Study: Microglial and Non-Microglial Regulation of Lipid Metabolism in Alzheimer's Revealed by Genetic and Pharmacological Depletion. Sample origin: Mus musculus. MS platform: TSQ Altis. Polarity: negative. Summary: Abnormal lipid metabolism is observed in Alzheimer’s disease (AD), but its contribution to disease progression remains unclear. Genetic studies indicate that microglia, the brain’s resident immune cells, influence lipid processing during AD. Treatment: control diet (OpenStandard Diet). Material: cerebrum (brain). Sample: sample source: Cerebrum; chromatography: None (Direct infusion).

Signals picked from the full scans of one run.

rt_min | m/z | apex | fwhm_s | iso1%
0.03 | 973.7 | 2.0e4 | 5 | -
0.04 | 907.8 | 1.9e4 | 3 | -
0.04 | 638.1 | 6.3e3 | 3 | -
0.05 | 803.0 | 1.8e4 | 5 | -
0.05 | 683.8 | 1.6e4 | 10 | -
0.05 | 960.5 | 1.5e4 | 3 | -
0.05 | 627.1 | 1.4e4 | 10 | -
0.05 | 934.1 | 1.1e4 | 6 | -
0.07 | 768.8 | 2.5e4 | 4 | -
0.07 | 968.2 | 1.6e4 | 7 | -
0.07 | 853.1 | 1.5e4 | 4 | -
0.07 | 801.7 | 1.3e4 | 6 | -
0.07 | 697.0 | 1.2e4 | 3 | -
0.07 | 981.0 | 1.2e4 | 6 | -
0.08 | 952.1 | 1.8e4 | 6 | -
0.08 | 900.4 | 1.7e4 | 8 | -
0.08 | 983.2 | 1.4e4 | 3 | -
0.08 | 950.5 | 1.4e4 | 6 | -
0.08 | 648.2 | 1.0e4 | 4 | -
0.08 | 875.8 | 1.0e4 | 9 | -
0.08 | 716.0 | 9.9e3 | 7 | -
0.08 | 724.4 | 9.9e3 | 5 | -
0.08 | 670.9 | 9.7e3 | 4 | -
0.08 | 757.6 | 8.6e3 | 6 | -
0.08 | 898.8 | 7.5e3 | 6 | -
0.09 | 994.2 | 1.9e4 | 6 | -
0.09 | 844.0 | 1.6e4 | 5 | -
0.09 | 784.2 | 1.5e4 | 12 | -
0.09 | 644.0 | 1.1e4 | 5 | -
0.09 | 602.7 | 1.1e4 | 4 | -
0.09 | 807.0 | 1.1e4 | 6 | -
0.09 | 955.1 | 1.1e4 | 6 | -
0.09 | 667.2 | 9.6e3 | 8 | -
0.11 | 852.4 | 3.0e4 | 10 | -
0.11 | 926.8 | 2.1e4 | 6 | -
0.11 | 746.9 | 1.8e4 | 5 | -
0.11 | 714.2 | 1.6e4 | 6 | -
0.11 | 989.8 | 1.5e4 | 6 | -
0.11 | 756.0 | 1.5e4 | 6 | -
0.11 | 620.0 | 1.5e4 | 6 | -
0.11 | 977.1 | 1.3e4 | 6 | 80
0.11 | 640.1 | 1.3e4 | 4 | -
0.11 | 975.6 | 1.3e4 | 6 | -
0.11 | 676.3 | 1.2e4 | 3 | -
0.11 | 706.3 | 1.2e4 | 6 | -
0.11 | 607.5 | 1.1e4 | 6 | -
0.11 | 654.3 | 9.6e3 | 10 | -
0.11 | 617.5 | 7.7e3 | 8 | -
0.12 | 855.5 | 3.7e4 | 5 | -
0.12 | 700.4 | 3.2e4 | 5 | -
0.12 | 854.4 | 2.2e4 | 10 | -
0.12 | 713.6 | 1.9e4 | 4 | -
0.12 | 727.9 | 1.8e4 | 4 | -
0.12 | 984.7 | 1.5e4 | 3 | -
0.12 | 917.2 | 1.3e4 | 3 | -
0.12 | 875.1 | 1.3e4 | 10 | -
0.12 | 647.3 | 1.2e4 | 8 | -
0.12 | 638.9 | 1.1e4 | 7 | -
0.12 | 935.2 | 1.1e4 | 10 | -
0.12 | 663.7 | 1.0e4 | 4 | -
0.12 | 665.8 | 8.7e3 | 9 | -
0.13 | 889.5 | 4.2e4 | 9 | -
0.13 | 672.7 | 2.1e4 | 8 | -
0.13 | 799.1 | 2.1e4 | 7 | -
0.13 | 944.8 | 1.6e4 | 4 | -
0.13 | 850.8 | 1.5e4 | 9 | -
0.13 | 715.3 | 1.5e4 | 8 | -
0.13 | 659.3 | 1.4e4 | 9 | -
0.13 | 611.2 | 1.2e4 | 6 | -
0.13 | 904.5 | 1.2e4 | 10 | -
0.13 | 735.8 | 9.6e3 | 6 | -
0.15 | 811.6 | 2.3e4 | 4 | -
0.15 | 764.8 | 2.2e4 | 7 | -
0.15 | 878.6 | 2.0e4 | 6 | -
0.15 | 980.6 | 1.8e4 | 7 | -
0.15 | 776.1 | 1.1e4 | 10 | -
0.15 | 650.2 | 9.2e3 | 10 | -
0.15 | 632.0 | 9.1e3 | 6 | -
0.16 | 658.8 | 2.9e4 | 6 | -
0.16 | 777.1 | 2.2e4 | 8 | -
0.16 | 889.9 | 2.1e4 | 5 | -
0.16 | 723.2 | 2.1e4 | 7 | -
0.16 | 826.1 | 2.0e4 | 5 | -
0.16 | 888.0 | 1.9e4 | 4 | -
0.16 | 627.8 | 1.8e4 | 7 | -
0.16 | 781.8 | 1.6e4 | 12 | -
0.16 | 701.3 | 1.5e4 | 9 | -
0.16 | 973.5 | 1.3e4 | 5 | -
0.16 | 801.2 | 1.1e4 | 5 | -
0.17 | 784.5 | 2.7e4 | 4 | -
0.17 | 948.6 | 2.2e4 | 7 | -
0.17 | 858.8 | 2.0e4 | 9 | -
0.17 | 959.1 | 2.0e4 | 15 | -
0.17 | 931.2 | 1.9e4 | 17 | -
0.17 | 927.3 | 1.9e4 | 10 | 81
0.17 | 943.7 | 1.7e4 | 5 | -
0.17 | 881.6 | 1.4e4 | 4 | -
0.17 | 645.4 | 1.3e4 | 3 | -
0.17 | 725.0 | 1.3e4 | 4 | -
0.19 | 750.3 | 3.5e4 | 6 | -
0.19 | 913.8 | 2.3e4 | 5 | -
0.19 | 991.6 | 2.3e4 | 5 | -
0.19 | 673.3 | 1.8e4 | 12 | -
0.19 | 689.3 | 1.6e4 | 6 | -
0.19 | 990.7 | 1.5e4 | 6 | -
0.19 | 761.6 | 1.5e4 | 6 | -
0.19 | 628.5 | 1.5e4 | 5 | -
0.19 | 915.9 | 1.4e4 | 6 | -
0.19 | 719.1 | 1.2e4 | 6 | -
0.19 | 729.1 | 1.1e4 | 6 | -
0.19 | 730.4 | 1.1e4 | 10 | -
0.19 | 950.2 | 1.1e4 | 8 | -
0.20 | 881.2 | 2.7e4 | 5 | -
0.20 | 846.3 | 2.4e4 | 8 | -
0.20 | 857.2 | 2.2e4 | 7 | -
0.20 | 953.1 | 1.7e4 | 8 | -
0.20 | 823.3 | 1.5e4 | 12 | -
0.21 | 917.6 | 2.7e4 | 6 | -
0.21 | 918.2 | 2.7e4 | 9 | -
0.21 | 975.3 | 2.4e4 | 7 | 53
0.21 | 961.5 | 2.2e4 | 3 | -
0.21 | 967.7 | 2.2e4 | 9 | -
0.21 | 955.4 | 2.1e4 | 8 | -
0.21 | 965.4 | 1.8e4 | 10 | -
0.21 | 765.1 | 1.8e4 | 8 | -
0.21 | 746.1 | 1.7e4 | 10 | -
0.21 | 869.4 | 1.2e4 | 7 | -
0.21 | 916.3 | 9.1e3 | 10 | -
0.23 | 925.3 | 2.2e4 | 7 | 71
0.23 | 984.8 | 2.0e4 | 2 | -
0.23 | 714.7 | 1.9e4 | 6 | -
0.23 | 815.2 | 1.7e4 | 10 | -
0.23 | 913.3 | 1.5e4 | 14 | -
0.23 | 613.5 | 1.4e4 | 11 | -
0.23 | 856.2 | 1.3e4 | 9 | -
0.23 | 656.3 | 1.1e4 | 6 | -
0.24 | 957.2 | 2.5e4 | 8 | 57
0.24 | 631.4 | 2.3e4 | 5 | -
0.24 | 692.7 | 1.0e4 | 4 | -
0.25 | 827.0 | 2.5e4 | 2 | -
0.25 | 910.2 | 2.1e4 | 5 | -
0.25 | 921.0 | 2.0e4 | 5 | -
0.25 | 898.4 | 1.9e4 | 6 | -
0.25 | 641.9 | 5.7e3 | 9 | -
0.27 | 848.4 | 3.1e4 | 6 | -
0.27 | 955.8 | 1.9e4 | 9 | -
0.27 | 981.1 | 1.6e4 | 8 | -
0.27 | 968.1 | 1.5e4 | 6 | -
0.27 | 667.0 | 1.1e4 | 5 | -
0.28 | 922.2 | 2.4e4 | 4 | -
0.28 | 982.6 | 2.0e4 | 9 | -
0.28 | 941.4 | 1.6e4 | 3 | -
0.28 | 996.3 | 1.5e4 | 12 | -
0.28 | 869.0 | 1.4e4 | 7 | -
0.28 | 696.8 | 1.2e4 | 4 | -
0.28 | 973.8 | 1.1e4 | 7 | -
0.29 | 845.6 | 5.7e4 | 17 | -
0.29 | 942.2 | 2.5e4 | 8 | -
0.29 | 992.4 | 2.1e4 | 6 | -
0.29 | 945.3 | 2.0e4 | 10 | -
0.29 | 631.2 | 1.7e4 | 8 | -
0.29 | 636.0 | 1.4e4 | 8 | -
0.29 | 975.4 | 1.3e4 | 6 | -
0.31 | 827.4 | 4.7e4 | 6 | -
0.31 | 785.2 | 4.3e4 | 4 | -
0.31 | 953.8 | 3.2e4 | 19 | 68
0.31 | 957.4 | 2.4e4 | 10 | -
0.31 | 969.5 | 2.2e4 | 10 | -
0.31 | 961.4 | 2.1e4 | 8 | -
0.31 | 987.2 | 1.9e4 | 9 | -
0.31 | 919.0 | 1.9e4 | 6 | -
0.31 | 619.9 | 1.3e4 | 6 | -
0.32 | 881.7 | 5.1e4 | 14 | -
0.32 | 902.5 | 3.6e4 | 13 | -
0.32 | 877.7 | 3.2e4 | 6 | -
0.32 | 965.7 | 2.4e4 | 7 | -
0.32 | 992.9 | 2.4e4 | 5 | -
0.32 | 696.1 | 2.1e4 | 6 | -
0.32 | 920.4 | 1.8e4 | 3 | -
0.32 | 852.1 | 1.7e4 | 9 | -
0.32 | 610.3 | 1.6e4 | 9 | -
0.33 | 646.5 | 7.0e4 | 11 | -
0.33 | 661.5 | 4.4e4 | 3 | -
0.33 | 895.5 | 4.3e4 | 6 | -
0.33 | 698.2 | 2.9e4 | 6 | -
0.33 | 943.9 | 2.8e4 | 2 | -
0.33 | 894.0 | 2.7e4 | 6 | -
0.33 | 605.2 | 2.5e4 | 12 | -
0.33 | 972.0 | 2.3e4 | 7 | -
0.33 | 879.5 | 2.3e4 | 7 | -
0.33 | 935.8 | 2.0e4 | 4 | -
0.33 | 703.3 | 2.0e4 | 8 | -
0.33 | 933.0 | 1.9e4 | 5 | -
0.33 | 654.5 | 1.9e4 | 5 | -
0.35 | 843.7 | 3.9e4 | 7 | -
0.35 | 633.4 | 2.9e4 | 6 | -
0.35 | 966.6 | 2.8e4 | 9 | 74
0.35 | 960.3 | 2.6e4 | 11 | -
0.35 | 985.2 | 2.4e4 | 6 | 93
0.35 | 979.4 | 2.3e4 | 6 | -
0.35 | 936.5 | 2.0e4 | 6 | -
0.35 | 715.7 | 1.9e4 | 10 | -
0.36 | 755.6 | 1.1e5 | 10 | -
0.36 | 912.3 | 3.3e4 | 13 | -
0.36 | 902.9 | 3.0e4 | 10 | -
0.36 | 959.9 | 2.5e4 | 10 | -
0.36 | 851.3 | 2.0e4 | 12 | -
0.36 | 664.0 | 1.8e4 | 7 | -
0.37 | 850.7 | 5.3e4 | 6 | -
0.37 | 996.0 | 2.7e4 | 6 | -
0.37 | 875.2 | 2.7e4 | 6 | -
0.37 | 706.3 | 2.5e4 | 8 | -
0.37 | 641.5 | 2.3e4 | 6 | -
0.37 | 637.1 | 1.8e4 | 7 | -
0.37 | 626.7 | 1.7e4 | 5 | -
0.39 | 926.7 | 1.8e4 | 14 | -
0.40 | 627.4 | 3.5e4 | 3 | -
0.40 | 665.3 | 3.4e4 | 4 | -
0.40 | 900.1 | 2.4e4 | 6 | -
0.40 | 931.9 | 2.4e4 | 10 | -
0.41 | 989.6 | 3.8e4 | 7 | -
0.41 | 677.6 | 3.2e4 | 6 | -
0.41 | 943.3 | 2.9e4 | 5 | 85
0.41 | 977.2 | 2.4e4 | 15 | -
0.41 | 983.8 | 2.1e4 | 4 | -
0.41 | 952.0 | 2.1e4 | 6 | -
0.43 | 970.7 | 3.3e4 | 6 | 75
0.43 | 713.3 | 2.9e4 | 10 | -
0.43 | 967.1 | 2.3e4 | 6 | -
0.43 | 634.9 | 2.2e4 | 10 | -
0.43 | 941.2 | 1.7e4 | 10 | -
0.43 | 697.7 | 1.5e4 | 3 | -
0.44 | 759.2 | 4.2e4 | 5 | -
0.44 | 709.4 | 3.9e4 | 10 | -
0.44 | 942.7 | 2.9e4 | 14 | -
0.44 | 932.6 | 1.5e4 | 7 | -
0.45 | 643.4 | 3.6e4 | 15 | -
0.45 | 908.3 | 3.5e4 | 6 | -
0.45 | 856.0 | 3.0e4 | 5 | -
0.45 | 965.5 | 2.6e4 | 33 | -
0.45 | 873.9 | 2.6e4 | 10 | -
0.45 | 654.2 | 1.9e4 | 6 | -
0.47 | 896.0 | 4.0e4 | 9 | -
0.47 | 894.5 | 3.9e4 | 6 | -
0.47 | 617.1 | 3.5e4 | 6 | -
0.47 | 978.7 | 3.4e4 | 10 | 69
0.47 | 604.3 | 2.9e4 | 10 | -
0.47 | 977.8 | 2.6e4 | 6 | -
0.48 | 843.5 | 4.8e4 | 21 | -
0.48 | 738.0 | 4.3e4 | 5 | -
0.48 | 661.7 | 3.4e4 | 7 | -
0.48 | 986.8 | 3.2e4 | 4 | -
0.48 | 943.9 | 2.8e4 | 6 | -
0.48 | 935.2 | 2.1e4 | 13 | -
0.48 | 635.9 | 1.8e4 | 6 | -
0.49 | 956.9 | 3.2e4 | 17 | -
0.49 | 634.6 | 3.1e4 | 7 | -
0.49 | 962.2 | 3.1e4 | 6 | -
0.49 | 997.6 | 2.9e4 | 19 | -
0.49 | 947.6 | 2.8e4 | 19 | -
0.49 | 921.5 | 2.7e4 | 8 | -
0.49 | 920.9 | 2.7e4 | 9 | -
0.49 | 949.0 | 2.5e4 | 7 | -
0.49 | 606.3 | 2.4e4 | 14 | -
0.49 | 928.6 | 2.4e4 | 20 | -
0.51 | 939.8 | 2.8e4 | 8 | -
0.51 | 957.4 | 2.5e4 | 5 | -
0.51 | 989.1 | 2.5e4 | 8 | -
0.51 | 934.5 | 2.3e4 | 14 | -
0.51 | 918.5 | 2.3e4 | 3 | -
0.52 | 932.9 | 3.9e4 | 2 | -
0.52 | 854.6 | 3.5e4 | 24 | -
0.52 | 940.6 | 3.1e4 | 9 | -
0.52 | 874.6 | 3.1e4 | 18 | -
0.52 | 657.4 | 3.1e4 | 9 | -
0.52 | 982.8 | 3.0e4 | 4 | -
0.52 | 692.3 | 3.0e4 | 31 | -
0.52 | 996.7 | 2.6e4 | 5 | -
0.52 | 978.2 | 2.3e4 | 4 | -
0.52 | 610.6 | 2.2e4 | 10 | -
0.54 | 904.3 | 4.2e4 | 9 | 81
0.54 | 924.7 | 3.2e4 | 7 | -
0.54 | 696.4 | 3.1e4 | 11 | -
0.54 | 606.9 | 2.3e4 | 13 | -
0.54 | 953.1 | 2.3e4 | 6 | -
0.55 | 719.5 | 5.9e4 | 17 | -
0.55 | 914.2 | 4.0e4 | 6 | -
0.55 | 831.8 | 3.4e4 | 8 | -
0.55 | 971.2 | 3.0e4 | 11 | -
0.55 | 954.5 | 2.8e4 | 14 | -
0.55 | 970.4 | 2.6e4 | 6 | -
0.55 | 664.2 | 2.4e4 | 5 | -
0.55 | 942.3 | 1.6e4 | 5 | -
0.56 | 911.5 | 4.4e4 | 6 | 82
0.56 | 671.5 | 3.4e4 | 14 | -
0.56 | 925.8 | 3.3e4 | 10 | -
0.56 | 918.8 | 3.3e4 | 19 | -
0.56 | 928.2 | 2.5e4 | 6 | -
0.56 | 964.8 | 2.1e4 | 10 | -
0.56 | 932.1 | 1.7e4 | 6 | -
0.58 | 956.5 | 4.4e4 | 5 | -
0.58 | 988.2 | 4.2e4 | 6 | -
0.58 | 896.6 | 3.7e4 | 7 | -
0.58 | 898.6 | 3.6e4 | 7 | -
0.58 | 987.0 | 3.1e4 | 6 | -
0.59 | 683.4 | 4.6e4 | 19 | -
0.59 | 637.4 | 4.0e4 | 13 | -
0.59 | 605.3 | 3.6e4 | 19 | -
0.59 | 966.4 | 3.3e4 | 9 | -
0.59 | 963.3 | 3.0e4 | 14 | -
0.59 | 654.5 | 2.9e4 | 11 | -
0.59 | 996.4 | 2.5e4 | 4 | -
0.59 | 670.6 | 2.5e4 | 5 | -
0.59 | 998.9 | 2.4e4 | 18 | -
0.60 | 710.5 | 5.1e4 | 30 | -
0.60 | 733.0 | 5.0e4 | 4 | -
0.60 | 621.1 | 3.7e4 | 5 | -
0.60 | 682.4 | 3.0e4 | 8 | -
0.60 | 628.2 | 2.8e4 | 6 | -
0.62 | 946.0 | 3.6e4 | 5 | -
0.62 | 624.3 | 3.6e4 | 6 | -
0.63 | 956.1 | 3.7e4 | 6 | -
0.63 | 951.7 | 2.8e4 | 14 | -
0.63 | 978.3 | 2.2e4 | 6 | -
0.63 | 990.7 | 2.2e4 | 6 | -
0.64 | 823.0 | 4.5e4 | 5 | -
0.64 | 896.0 | 2.8e4 | 7 | -
0.64 | 929.8 | 2.7e4 | 18 | -
0.64 | 871.2 | 2.7e4 | 6 | -
0.64 | 608.9 | 2.5e4 | 7 | -
0.64 | 970.6 | 2.0e4 | 7 | -
0.66 | 908.7 | 4.9e4 | 30 | -
0.66 | 920.6 | 4.1e4 | 6 | 71
0.66 | 929.5 | 3.3e4 | 19 | -
0.66 | 949.5 | 2.8e4 | 11 | -
0.66 | 973.4 | 2.6e4 | 14 | -
0.66 | 960.8 | 1.8e4 | 6 | -
0.67 | 831.5 | 5.5e4 | 26 | -
0.67 | 855.5 | 3.9e4 | 23 | -
0.67 | 976.6 | 3.7e4 | 15 | -
0.67 | 944.5 | 3.6e4 | 14 | -
0.67 | 968.6 | 3.2e4 | 14 | -
0.67 | 901.8 | 3.0e4 | 6 | -
0.67 | 942.1 | 2.8e4 | 19 | -
0.67 | 660.6 | 2.8e4 | 6 | -
0.67 | 972.9 | 2.7e4 | 9 | -
0.68 | 655.4 | 4.5e4 | 23 | -
0.70 | 713.5 | 5.4e4 | 23 | -
0.70 | 923.0 | 4.2e4 | 6 | -
0.70 | 910.3 | 3.7e4 | 12 | 62
0.70 | 943.6 | 3.5e4 | 9 | -
0.70 | 895.3 | 2.9e4 | 18 | -
0.70 | 941.2 | 2.8e4 | 9 | -
0.70 | 940.0 | 2.4e4 | 6 | -
0.70 | 667.9 | 2.4e4 | 13 | -
0.71 | 782.9 | 7.6e4 | 7 | -
0.71 | 999.5 | 3.5e4 | 10 | -
0.71 | 641.1 | 2.6e4 | 10 | -
0.71 | 928.9 | 2.2e4 | 9 | -
0.71 | 622.7 | 1.5e4 | 8 | -
0.72 | 828.7 | 4.8e4 | 41 | -
0.72 | 897.6 | 4.4e4 | 6 | -
0.72 | 704.9 | 4.1e4 | 14 | -
0.72 | 942.8 | 3.4e4 | 3 | -
0.72 | 926.4 | 3.2e4 | 4 | -
0.72 | 994.2 | 3.0e4 | 5 | -
0.72 | 974.7 | 2.8e4 | 19 | -
0.72 | 964.5 | 2.8e4 | 17 | -
0.72 | 650.8 | 2.5e4 | 6 | -
0.74 | 736.5 | 7.1e4 | 28 | -
0.74 | 961.6 | 4.5e4 | 7 | -
0.74 | 621.4 | 3.7e4 | 15 | -
0.74 | 997.5 | 3.1e4 | 17 | -
0.74 | 967.7 | 3.0e4 | 12 | -
0.74 | 996.0 | 2.9e4 | 10 | -
0.74 | 950.0 | 2.9e4 | 9 | -
0.74 | 977.7 | 2.7e4 | 11 | -
0.75 | 877.6 | 3.8e4 | 12 | -
0.75 | 946.5 | 3.3e4 | 8 | -
0.75 | 925.5 | 3.1e4 | 23 | -
0.75 | 900.8 | 2.6e4 | 9 | -
0.75 | 670.1 | 2.6e4 | 3 | -
0.75 | 615.2 | 2.3e4 | 8 | -
0.75 | 990.3 | 2.1e4 | 16 | -
0.75 | 991.0 | 1.7e4 | 11 | -
0.76 | 606.5 | 4.5e4 | 6 | -
0.76 | 925.1 | 3.5e4 | 10 | -
0.76 | 954.0 | 3.0e4 | 3 | -
0.76 | 983.8 | 2.7e4 | 6 | -
0.76 | 968.3 | 2.4e4 | 14 | -
0.78 | 784.1 | 6.4e4 | 13 | -
0.78 | 902.7 | 3.6e4 | 16 | -
0.78 | 855.8 | 3.5e4 | 14 | -
0.78 | 945.3 | 2.8e4 | 15 | -
0.79 | 915.6 | 4.4e4 | 29 | -
0.79 | 936.5 | 3.5e4 | 10 | 83
0.79 | 742.0 | 3.2e4 | 10 | -
0.79 | 621.0 | 2.9e4 | 10 | -
0.79 | 939.4 | 2.9e4 | 19 | -
0.79 | 877.9 | 2.4e4 | 5 | -
